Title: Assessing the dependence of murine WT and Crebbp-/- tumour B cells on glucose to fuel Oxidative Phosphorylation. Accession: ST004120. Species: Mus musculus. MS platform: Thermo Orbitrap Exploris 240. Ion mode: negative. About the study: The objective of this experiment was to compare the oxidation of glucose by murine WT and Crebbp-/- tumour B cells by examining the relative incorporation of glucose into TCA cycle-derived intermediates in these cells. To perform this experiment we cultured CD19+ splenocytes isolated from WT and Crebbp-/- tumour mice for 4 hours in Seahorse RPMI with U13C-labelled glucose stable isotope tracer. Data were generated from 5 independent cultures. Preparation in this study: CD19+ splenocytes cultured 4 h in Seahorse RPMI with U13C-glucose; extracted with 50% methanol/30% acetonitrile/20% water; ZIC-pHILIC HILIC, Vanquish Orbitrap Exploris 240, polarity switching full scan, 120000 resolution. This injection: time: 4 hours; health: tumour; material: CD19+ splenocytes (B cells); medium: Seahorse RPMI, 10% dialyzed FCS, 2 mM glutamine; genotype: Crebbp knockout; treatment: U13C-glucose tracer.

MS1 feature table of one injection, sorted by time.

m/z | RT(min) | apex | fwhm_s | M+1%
647.240 | 5.21 | 3.8e4 | 11 | -
625.258 | 5.22 | 8.3e4 | 14 | -
377.048 | 5.22 | 5.3e4 | 13 | -
79.957 | 5.24 | 1.1e5 | 54 | -
312.972 | 5.24 | 5.4e4 | 80 | -
165.058 | 5.25 | 1.1e5 | 24 | -
157.026 | 5.25 | 3.9e4 | 14 | -
106.041 | 5.27 | 1.7e5 | 5 | -
74.025 | 5.27 | 1.2e5 | 12 | -
207.050 | 5.27 | 3.9e4 | 119 | -
372.971 | 5.28 | 9.5e4 | 71 | -
166.060 | 5.30 | 4.8e4 | 18 | -
220.936 | 5.30 | 4.7e4 | 123 | -
203.056 | 5.31 | 4.6e4 | 146 | -
272.883 | 5.33 | 1.5e5 | 4 | -
166.041 | 5.33 | 3.7e4 | 225 | -
169.098 | 5.35 | 7.4e5 | 5 | -
491.991 | 5.36 | 6.5e4 | 83 | -
380.186 | 5.38 | 6.9e4 | 115 | -
151.026 | 5.39 | 5.7e4 | 13 | -
358.142 | 5.39 | 4.9e4 | 92 | -
681.097 | 5.39 | 4.0e4 | 84 | -
106.041 | 5.41 | 1.8e5 | 4 | -
420.170 | 5.41 | 4.4e4 | 195 | -
91.030 | 5.41 | 3.7e4 | 34 | -
242.078 | 5.42 | 1.4e5 | 10 | -
610.212 | 5.42 | 4.2e4 | 82 | -
165.058 | 5.44 | 1.1e5 | 7 | -
166.058 | 5.47 | 9.2e4 | 15 | -
155.046 | 5.47 | 3.8e4 | 25 | -
173.057 | 5.49 | 1.9e5 | 15 | -
378.146 | 5.49 | 1.3e5 | 124 | -
165.058 | 5.49 | 1.1e5 | 5 | -
74.025 | 5.50 | 1.2e5 | 8 | -
76.988 | 5.50 | 7.8e4 | 15 | -
505.151 | 5.50 | 6.5e4 | 82 | -
174.955 | 5.52 | 6.0e4 | 70 | -
168.059 | 5.52 | 5.4e4 | 236 | -
259.130 | 5.52 | 4.3e4 | 18 | -
356.101 | 5.52 | 4.1e4 | 86 | -
843.344 | 5.52 | 4.0e4 | 82 | -
272.883 | 5.55 | 1.8e5 | 4 | -
195.906 | 5.55 | 1.4e5 | 4 | -
183.082 | 5.55 | 1.2e5 | 6 | -
184.109 | 5.55 | 5.4e4 | 138 | -
312.011 | 5.56 | 6.9e4 | 65 | -
172.958 | 5.58 | 7.7e5 | 48 | -
343.063 | 5.58 | 2.4e5 | 106 | -
243.062 | 5.58 | 6.3e4 | 11 | -
125.036 | 5.58 | 5.9e4 | 21 | -
421.168 | 5.60 | 2.3e5 | 123 | -
355.098 | 5.61 | 3.4e5 | 88 | -
654.238 | 5.61 | 5.0e4 | 81 | -
86.000 | 5.63 | 5.4e4 | 47 | -
124.122 | 5.64 | 6.8e5 | 5 | -
106.041 | 5.66 | 2.1e5 | 7 | -
527.133 | 5.66 | 5.9e4 | 83 | -
379.138 | 5.67 | 8.9e4 | 96 | -
237.091 | 5.70 | 1.1e5 | 10 | -
408.200 | 5.70 | 1.0e5 | 11 | 34
300.087 | 5.70 | 7.2e4 | 10 | -
376.093 | 5.70 | 4.4e4 | 8 | -
293.997 | 5.70 | 3.7e4 | 52 | -
238.095 | 5.72 | 7.0e5 | 10 | 22
145.053 | 5.72 | 3.1e5 | 10 | -
235.085 | 5.72 | 2.8e5 | 10 | 25
165.058 | 5.72 | 1.2e5 | 16 | -
146.056 | 5.72 | 6.7e4 | 10 | -
233.078 | 5.72 | 6.0e4 | 10 | -
274.071 | 5.72 | 5.6e4 | 10 | -
449.183 | 5.72 | 4.8e4 | 8 | -
296.073 | 5.72 | 4.3e4 | 9 | -
301.090 | 5.73 | 5.2e5 | 10 | 18
116.072 | 5.73 | 3.0e5 | 13 | -
298.080 | 5.73 | 2.0e5 | 10 | 33
378.109 | 5.73 | 1.4e5 | 10 | 23
173.958 | 5.73 | 9.2e4 | 69 | -
375.099 | 5.73 | 5.3e4 | 10 | -
172.958 | 5.75 | 7.6e5 | 10 | -
74.025 | 5.75 | 1.4e5 | 7 | -
399.124 | 5.77 | 7.7e4 | 86 | -
335.210 | 5.77 | 6.9e4 | 14 | -
405.190 | 5.77 | 4.1e4 | 9 | -
154.947 | 5.78 | 1.5e5 | 75 | -
298.087 | 5.78 | 1.2e5 | 12 | -
123.116 | 5.78 | 1.1e5 | 11 | -
288.058 | 5.78 | 8.1e4 | 119 | -
235.954 | 5.81 | 8.3e4 | 86 | -
317.009 | 5.81 | 6.8e4 | 9 | -
633.260 | 5.81 | 6.4e4 | 80 | -
315.011 | 5.81 | 5.9e4 | 8 | -
206.047 | 5.83 | 5.3e5 | 123 | -
318.021 | 5.83 | 1.6e5 | 9 | 21
165.058 | 5.84 | 1.2e5 | 5 | -
130.023 | 5.84 | 4.2e4 | 73 | -
422.172 | 5.84 | 4.1e4 | 87 | -
272.019 | 5.86 | 1.1e5 | 83 | -
395.090 | 5.87 | 5.7e4 | 77 | -
74.025 | 5.89 | 1.4e5 | 9 | -
255.882 | 5.89 | 3.8e4 | 11 | -
